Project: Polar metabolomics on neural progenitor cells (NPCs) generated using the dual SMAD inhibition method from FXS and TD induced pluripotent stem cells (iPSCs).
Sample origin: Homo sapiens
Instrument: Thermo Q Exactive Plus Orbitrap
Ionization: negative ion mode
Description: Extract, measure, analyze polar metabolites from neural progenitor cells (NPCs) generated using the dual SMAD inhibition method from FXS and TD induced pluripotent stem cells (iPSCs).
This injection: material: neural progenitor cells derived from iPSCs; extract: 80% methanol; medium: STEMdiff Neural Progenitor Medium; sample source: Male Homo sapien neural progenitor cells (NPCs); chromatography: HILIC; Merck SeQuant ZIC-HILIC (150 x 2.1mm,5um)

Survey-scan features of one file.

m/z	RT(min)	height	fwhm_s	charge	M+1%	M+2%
117.020	2.76	4.1e5	6	-	-	-
106.043	2.76	2.0e5	23	-	-	-
174.086	2.76	1.2e5	9	-	-	-
219.052	2.76	1.2e5	9	-	-	-
186.041	2.76	1.2e5	9	-	-	-
220.065	2.84	1.3e5	26	-	-	-
115.039	2.86	8.6e5	24	-	-	-
101.059	2.91	8.3e5	37	-	-	-
154.025	2.91	1.3e5	11	-	-	-
117.020	2.93	6.4e5	9	-	-	-
76.003	2.93	6.1e5	7	-	-	-
76.987	2.93	4.4e5	10	-	-	-
188.093	2.93	3.6e5	43	-	-	-
106.044	2.93	2.7e5	9	-	-	-
179.093	2.93	1.8e5	7	-	-	-
119.048	2.93	1.8e5	10	-	-	-
206.068	2.93	1.7e5	7	-	-	-
101.982	2.93	1.7e5	9	-	-	-
176.065	2.93	1.5e5	9	-	-	-
176.093	2.93	1.4e5	9	-	-	-
96.019	2.93	1.3e5	6	-	-	-
156.041	2.93	1.3e5	14	-	-	-
163.069	2.93	1.3e5	10	-	-	-
229.073	2.93	1.3e5	9	-	-	-
112.998	2.93	1.3e5	7	-	-	-
195.052	2.93	1.3e5	30	-	-	-
148.070	2.93	1.2e5	20	-	-	-
110.071	2.93	1.2e5	40	-	-	-
175.098	2.93	1.2e5	10	-	-	-
167.045	2.93	1.2e5	10	-	-	-
93.027	2.93	1.2e5	10	-	-	-
166.025	2.93	1.2e5	11	-	-	-
125.054	2.93	1.1e5	9	-	-	-
98.948	2.95	2.3e5	9	-	-	-
215.068	2.95	1.5e5	7	-	-	-
174.030	2.95	1.4e5	11	-	-	-
199.081	2.95	1.4e5	16	-	-	-
216.052	2.95	1.2e5	6	-	-	-
106.036	2.98	2.1e5	19	-	-	-
192.088	2.98	1.7e5	16	-	-	-
186.041	2.98	1.6e5	10	-	-	-
189.089	2.98	1.5e5	6	-	-	-
181.072	2.98	1.5e5	7	-	-	-
143.070	2.98	1.5e5	43	-	-	-
427.290	2.98	1.4e5	23	-	-	-
214.109	2.98	1.4e5	14	-	-	-
188.082	2.98	1.3e5	6	-	-	-
131.060	2.98	1.3e5	20	-	-	-
103.039	2.98	1.1e5	10	-	-	-
209.045	3.00	3.3e5	30	-	-	-
117.020	3.05	2.0e5	4	-	-	-
192.049	3.05	1.5e5	11	-	-	-
122.032	3.05	1.5e5	82	-	-	-
426.287	3.07	5.8e5	23	-	-	-
142.050	3.07	1.5e5	54	-	-	-
176.020	3.10	1.8e5	14	-	-	-
130.086	3.10	1.5e5	68	-	-	-
135.011	3.15	6.4e5	16	-	-	-
223.073	3.15	2.5e5	7	-	-	-
217.084	3.15	1.5e5	11	-	-	-
175.025	3.15	1.4e5	23	-	-	-
131.060	3.15	1.3e5	11	-	-	-
181.051	3.15	1.3e5	19	-	-	-
148.014	3.15	1.3e5	10	-	-	-
120.032	3.15	1.2e5	10	-	-	-
138.066	3.17	9.6e5	9	-	-	-
117.020	3.17	4.8e5	9	-	-	-
100.998	3.17	2.3e5	9	-	-	-
158.081	3.17	1.3e5	19	-	-	-
128.932	3.19	1.2e5	7	-	-	-
212.074	3.22	1.9e5	188	-	-	-
126.935	3.22	1.6e5	11	-	-	-
357.062	3.26	3.0e5	20	-	-	-
178.026	3.26	1.5e5	21	-	-	-
76.003	3.31	5.6e5	7	-	-	-
117.020	3.31	4.2e5	9	-	-	-
76.987	3.31	3.8e5	13	-	-	-
118.003	3.31	2.4e5	9	-	-	-
106.044	3.31	1.8e5	9	-	-	-
131.043	3.31	1.8e5	16	-	-	-
72.008	3.31	1.8e5	74	-	-	-
216.052	3.31	1.4e5	21	-	-	-
176.093	3.31	1.3e5	9	-	-	-
107.060	3.31	1.3e5	50	-	-	-
101.034	3.31	1.3e5	10	-	-	-
148.070	3.31	1.3e5	16	-	-	-
179.093	3.31	1.3e5	19	-	-	-
175.098	3.31	1.2e5	7	-	-	-
204.052	3.31	1.2e5	16	-	-	-
170.071	3.31	1.2e5	7	-	-	-
195.052	3.31	1.2e5	9	-	-	-
188.082	3.31	1.2e5	17	-	-	-
217.084	3.31	1.2e5	7	-	-	-
201.041	3.31	1.2e5	6	-	-	-
186.041	3.31	1.1e5	9	-	-	-
163.069	3.31	1.1e5	20	-	-	-
214.109	3.34	1.2e5	7	-	-	-
176.038	3.36	5.7e5	19	-	-	-
183.066	3.41	6.2e5	29	1	12	-
162.959	3.41	2.1e5	76	-	-	-
117.054	3.41	1.2e5	26	-	-	-
140.034	3.43	2.1e5	19	-	-	-
91.039	3.43	1.7e5	86	-	-	-
154.946	3.43	1.4e5	29	-	-	-
158.081	3.43	1.3e5	7	-	-	-
117.020	3.53	4.1e5	9	-	-	-
134.058	3.53	1.1e5	9	-	-	-
203.001	3.62	3.1e5	11	-	-	-
298.914	3.62	1.5e5	59	-	-	-
220.936	3.62	1.4e5	67	-	-	-
76.003	3.65	5.7e5	7	-	-	-
135.030	3.67	7.4e5	13	-	-	-
117.020	3.67	6.9e5	7	-	-	-
115.014	3.67	6.4e5	9	-	-	-
97.003	3.67	5.2e5	9	-	-	-
76.987	3.67	3.8e5	9	-	-	-
109.003	3.67	3.6e5	7	-	-	-
118.003	3.67	3.4e5	6	-	-	-
100.003	3.67	3.1e5	17	-	-	-
72.992	3.67	3.0e5	9	-	-	-
148.062	3.67	2.9e5	27	-	-	-
126.030	3.67	2.8e5	9	-	-	-
124.014	3.67	2.3e5	16	-	-	-
172.051	3.67	2.2e5	33	-	-	-
119.043	3.67	2.1e5	33	-	-	-
151.025	3.67	1.8e5	6	-	-	-
129.029	3.67	1.8e5	7	-	-	-
166.025	3.67	1.7e5	13	-	-	-
119.048	3.67	1.7e5	11	-	-	-
220.084	3.67	1.7e5	5	-	-	-
201.041	3.67	1.7e5	30	-	-	-
231.100	3.67	1.7e5	8	-	-	-
72.008	3.67	1.6e5	49	-	-	-
216.052	3.67	1.5e5	34	-	-	-
189.089	3.67	1.5e5	16	-	-	-
192.077	3.67	1.5e5	17	-	-	-
176.065	3.67	1.4e5	32	-	-	-
206.068	3.67	1.4e5	22	-	-	-
199.081	3.67	1.4e5	9	-	-	-
175.025	3.67	1.3e5	17	-	-	-
204.052	3.67	1.3e5	13	-	-	-
192.041	3.67	1.3e5	33	-	-	-
178.025	3.67	1.3e5	6	-	-	-
130.050	3.67	1.3e5	49	-	-	-
170.071	3.67	1.2e5	30	-	-	-
209.067	3.67	1.2e5	9	-	-	-
174.086	3.67	1.2e5	17	-	-	-
163.025	3.67	1.2e5	6	-	-	-
186.041	3.67	1.2e5	16	-	-	-
176.093	3.67	1.2e5	11	-	-	-
195.052	3.67	1.2e5	14	-	-	-
148.014	3.67	1.2e5	11	-	-	-
157.086	3.67	1.2e5	46	-	-	-
181.072	3.67	1.2e5	34	-	-	-
124.039	3.67	1.1e5	56	-	-	-
148.070	3.67	1.1e5	17	-	-	-
174.030	3.67	1.1e5	19	-	-	-
133.991	3.70	3.1e5	14	-	-	-
150.055	3.72	2.6e5	16	-	-	-
143.070	3.72	1.3e5	29	-	-	-
191.082	3.74	2.2e5	16	-	-	-
103.998	3.74	1.9e5	163	-	-	-
117.020	3.79	3.5e5	7	-	-	-
166.050	3.81	2.4e5	16	-	-	-
80.010	3.81	1.3e5	92	-	-	-
172.957	3.84	4.5e5	102	-	-	-
76.003	3.84	4.3e5	7	-	-	-
182.056	3.84	1.6e5	6	-	-	-
83.032	3.84	1.4e5	40	-	-	-
221.068	3.84	1.3e5	9	-	-	-
94.003	3.86	7.3e5	13	-	-	-
117.019	3.86	4.8e5	6	-	-	-
115.014	3.86	4.0e5	9	-	-	-
151.061	3.86	3.3e5	13	-	-	-
100.998	3.86	2.4e5	4	-	-	-
118.003	3.86	2.0e5	10	-	-	-
146.046	3.86	2.0e5	34	-	-	-
106.044	3.86	1.9e5	6	-	-	-
170.046	3.86	1.8e5	11	-	-	-
144.019	3.86	1.7e5	13	-	-	-
85.003	3.86	1.5e5	6	-	-	-
164.057	3.86	1.4e5	16	-	-	-
174.030	3.86	1.3e5	14	-	-	-
179.093	3.86	1.2e5	32	-	-	-
189.089	3.86	1.2e5	13	-	-	-
192.088	3.86	1.2e5	9	-	-	-
154.025	3.86	1.2e5	16	-	-	-
87.044	3.89	5.3e5	47	-	-	-
198.954	3.91	2.4e5	99	-	-	-
228.932	3.91	1.4e5	52	-	-	-
117.020	3.96	3.8e5	9	-	-	-
136.990	3.96	2.2e5	14	-	-	-
258.921	3.96	2.1e5	75	-	-	-
252.088	3.98	1.8e5	19	-	-	-
154.946	3.98	1.3e5	29	-	-	-
162.022	4.01	5.1e5	19	-	-	-
192.033	4.05	2.1e5	23	-	-	-
366.058	4.10	1.2e5	9	-	-	-
326.066	4.10	2.0e5	20	1	8	-
141.029	4.12	2.6e5	18	-	-	-
96.044	4.12	1.8e5	21	-	-	-
164.057	4.12	1.7e5	17	-	-	-
79.955	4.12	1.6e5	7	-	-	-
124.058	4.12	1.4e5	34	-	-	-
75.007	4.15	8.7e5	68	-	-	-
158.046	4.15	7.2e5	17	-	-	-
135.030	4.15	6.8e5	13	-	-	-
115.014	4.15	5.7e5	11	-	-	-
76.003	4.15	5.0e5	11	-	-	-
84.027	4.15	4.9e5	13	-	-	-
104.024	4.15	4.8e5	13	-	-	-
193.072	4.15	4.8e5	14	-	-	-
76.987	4.15	4.2e5	13	-	-	-
155.035	4.15	4.2e5	14	-	-	-
158.035	4.15	3.9e5	18	-	-	-
100.998	4.15	3.4e5	10	-	-	-
84.019	4.15	3.2e5	14	-	-	-
252.100	4.15	3.0e5	6	-	-	-
168.040	4.15	2.7e5	13	-	-	-
72.992	4.15	2.6e5	13	-	-	-
212.057	4.15	2.6e5	13	-	-	-
251.105	4.15	2.4e5	7	-	-	-
227.105	4.15	2.4e5	14	-	-	-
85.003	4.15	2.3e5	11	-	-	-
170.046	4.15	2.3e5	16	-	-	-
124.014	4.15	2.3e5	13	-	-	-
132.029	4.15	2.3e5	13	-	-	-
215.068	4.15	2.1e5	14	-	-	-
101.982	4.15	2.0e5	7	-	-	-
153.066	4.15	1.9e5	14	-	-	-
220.083	4.15	1.8e5	5	-	-	-
192.088	4.15	1.8e5	7	-	-	-
182.056	4.15	1.7e5	16	-	-	-
220.089	4.15	1.7e5	7	-	-	-
192.077	4.15	1.7e5	16	-	-	-
217.084	4.15	1.6e5	9	-	-	-
154.025	4.15	1.6e5	16	-	-	-
271.095	4.15	1.6e5	13	-	-	-
112.003	4.15	1.6e5	14	-	-	-
268.095	4.15	1.5e5	11	-	-	-
166.025	4.15	1.5e5	7	-	-	-
186.041	4.15	1.5e5	9	-	-	-
129.029	4.15	1.4e5	14	-	-	-
130.050	4.15	1.2e5	27	-	-	-
226.084	4.15	1.2e5	13	-	-	-
192.041	4.15	1.2e5	7	-	-	-
102.018	4.15	1.2e5	7	-	-	-
167.045	4.15	1.1e5	18	-	-	-
260.094	4.15	6.5e5	22	-	-	-
503.185	4.17	1.2e5	14	1	25	-
394.067	4.18	3.1e5	11	1	19	-
443.204	4.18	2.9e5	13	-	-	-
220.084	4.20	2.0e5	12	-	-	-
146.046	4.20	1.8e5	14	-	-	-
498.041	4.20	1.8e5	17	-	-	-
219.088	4.20	1.8e5	18	-	-	-
108.044	4.20	1.6e5	24	-	-	-
120.032	4.20	1.5e5	13	-	-	-
431.189	4.20	1.5e5	25	1	19	-
147.075	4.20	1.2e5	6	-	-	-
174.086	4.20	1.2e5	14	-	-	-
464.195	4.20	2.4e5	18	-	-	-
90.008	4.22	1.0e6	16	-	-	-
201.088	4.22	3.3e5	16	-	-	-
107.049	4.22	3.2e5	106	-	-	-
182.046	4.22	2.4e5	18	-	-	-
132.039	4.22	2.3e5	17	-	-	-
172.051	4.22	2.2e5	16	-	-	-
160.070	4.22	2.0e5	13	-	-	-
119.035	4.22	1.8e5	10	-	-	-
190.061	4.22	1.8e5	7	-	-	-
110.071	4.22	1.4e5	16	-	-	-
93.027	4.22	1.4e5	18	-	-	-
176.065	4.22	1.4e5	20	-	-	-
179.093	4.22	1.2e5	18	-	-	-
204.052	4.22	1.2e5	6	-	-	-
190.081	4.22	1.2e5	13	-	-	-
156.040	4.22	1.2e5	10	-	-	-
304.084	4.22	2.9e5	20	-	-	-
160.061	4.24	6.3e5	18	-	-	-
106.048	4.24	2.1e5	17	-	-	-
175.025	4.24	1.3e5	6	-	-	-
79.955	4.27	2.4e5	11	-	-	-
118.003	4.27	2.0e5	16	-	-	-
107.060	4.27	1.7e5	17	-	-	-
244.120	4.27	1.2e5	11	-	-	-
440.215	4.29	2.0e5	18	-	-	-
182.963	4.29	1.7e5	157	-	-	-
132.011	4.29	1.1e5	13	-	-	-
79.955	4.31	1.9e5	14	-	-	-
543.186	4.31	1.3e5	13	1	27	-
410.113	4.32	4.3e5	13	-	-	-
220.090	4.34	3.6e5	13	-	-	-
161.008	4.34	1.8e5	16	-	-	-
112.970	4.34	1.2e5	13	-	-	-
189.003	4.36	9.5e5	16	1	9	-
249.055	4.36	6.2e5	21	1	8	-
330.087	4.36	2.5e5	11	-	-	-
379.016	4.36	1.5e5	9	-	-	-
332.084	4.36	1.5e5	10	-	-	-
416.101	4.37	1.5e5	14	-	-	-
117.018	4.38	6.1e5	18	-	-	-
134.046	4.38	3.8e5	14	-	-	-
549.174	4.38	2.4e5	13	1	30	-
244.100	4.38	2.3e5	14	-	-	-
548.178	4.39	1.4e5	13	-	-	-
461.194	4.41	3.6e5	13	1	21	-
444.204	4.41	2.0e5	14	-	-	-
322.077	4.43	9.4e5	20	1	9	5
135.030	4.43	2.0e5	6	-	-	-
445.200	4.44	7.8e5	13	1	21	3
438.218	4.46	5.8e5	16	-	-	-
281.099	4.46	3.6e5	23	-	-	-
321.081	4.46	2.6e5	20	-	-	-
219.101	4.46	2.2e5	16	-	-	-
243.081	4.46	1.9e5	19	-	-	-
76.969	4.48	7.2e5	38	-	-	-
146.081	4.48	5.7e5	20	-	-	-
400.054	4.48	4.6e5	21	1	20	7
106.044	4.50	1.2e5	10	-	-	-
240.085	4.53	8.2e5	20	1	9	-
399.058	4.53	1.2e5	21	-	-	-
170.046	4.53	1.1e5	7	-	-	-
74.023	4.55	6.6e5	16	-	-	-
73.028	4.55	3.0e5	47	-	-	-
262.067	4.55	2.6e5	16	-	-	-
459.197	4.55	2.6e5	14	1	21	-
392.069	4.55	2.2e5	20	-	-	-
82.953	4.62	4.3e5	11	-	-	-
84.950	4.62	1.4e5	13	-	-	-
131.053	4.62	1.1e5	16	-	-	-
178.072	4.65	1.4e5	19	-	-	-
235.076	4.65	1.4e5	19	-	-	-
148.006	4.69	1.3e5	20	-	-	-
166.017	4.69	1.2e5	17	-	-	-
181.050	4.72	8.4e5	16	1	11	-
136.014	4.72	1.6e5	31	-	-	-
160.070	4.72	1.3e5	21	-	-	-
143.070	4.72	1.2e5	64	-	-	-
146.045	4.74	3.5e5	13	-	-	-
170.996	4.74	3.2e5	50	-	-	-
142.050	4.74	1.5e5	50	-	-	-
180.066	4.74	1.1e5	13	-	-	-
178.017	4.76	2.0e5	17	-	-	-
94.989	4.79	4.5e5	14	-	-	-
352.136	4.79	1.1e5	14	1	13	-
351.133	4.84	5.6e5	13	-	-	-
147.044	4.84	2.5e5	14	-	-	-
204.064	4.84	2.1e5	16	-	-	-
338.037	4.84	3.4e5	13	1	16	6
99.019	4.86	9.1e5	27	-	-	-
106.036	4.86	1.8e5	6	-	-	-
119.043	4.86	1.4e5	19	-	-	-
149.082	4.86	1.4e5	17	-	-	-
106.043	4.86	1.4e5	10	-	-	-
83.032	4.86	1.4e5	10	-	-	-
124.014	4.86	1.3e5	20	-	-	-
107.060	4.86	1.2e5	6	-	-	-
127.014	4.86	1.1e5	20	-	-	-
146.060	4.88	1.2e5	54	-	-	-
267.066	4.93	1.2e5	19	-	-	-
135.066	4.96	2.0e5	9	-	-	-
232.924	4.98	1.8e5	33	-	-	-
298.914	4.98	1.7e5	47	-	-	-
115.002	5.00	2.2e5	106	-	-	-
320.896	5.00	1.2e5	44	-	-	-
76.969	5.03	9.6e5	34	-	-	-
116.034	5.03	5.8e5	19	-	-	-
129.018	5.03	3.9e5	41	-	-	-
91.039	5.03	3.1e5	24	-	-	-
74.023	5.05	8.8e5	53	-	-	-
225.089	5.05	6.3e5	13	-	-	-
158.046	5.05	6.0e5	13	-	-	-
201.077	5.05	5.5e5	13	-	-	-
212.094	5.05	5.4e5	6	-	-	-
188.057	5.05	4.6e5	13	-	-	-
176.046	5.05	3.9e5	13	-	-	-
159.030	5.05	3.9e5	13	-	-	-
147.030	5.05	3.8e5	4	-	-	-
239.105	5.05	3.8e5	3	-	-	-
158.035	5.05	3.6e5	6	-	-	-
255.100	5.05	3.5e5	3	-	-	-
117.020	5.05	3.5e5	6	-	-	-
169.051	5.05	3.5e5	13	-	-	-
162.959	5.05	3.0e5	39	-	-	-
115.029	5.05	2.8e5	13	-	-	-
218.068	5.05	2.7e5	13	-	-	-
149.035	5.05	2.7e5	13	-	-	-
176.057	5.05	2.4e5	6	-	-	-
143.035	5.05	2.4e5	4	-	-	-
215.093	5.05	2.3e5	6	-	-	-
172.070	5.05	2.3e5	4	-	-	-
144.019	5.05	2.2e5	6	-	-	-
170.046	5.05	2.1e5	6	-	-	-
119.043	5.05	2.0e5	13	-	-	-
212.057	5.05	1.9e5	6	-	-	-
216.052	5.05	1.9e5	6	-	-	-
109.003	5.05	1.6e5	24	-	-	-
136.014	5.05	1.6e5	6	-	-	-
187.081	5.05	1.5e5	17	-	-	-
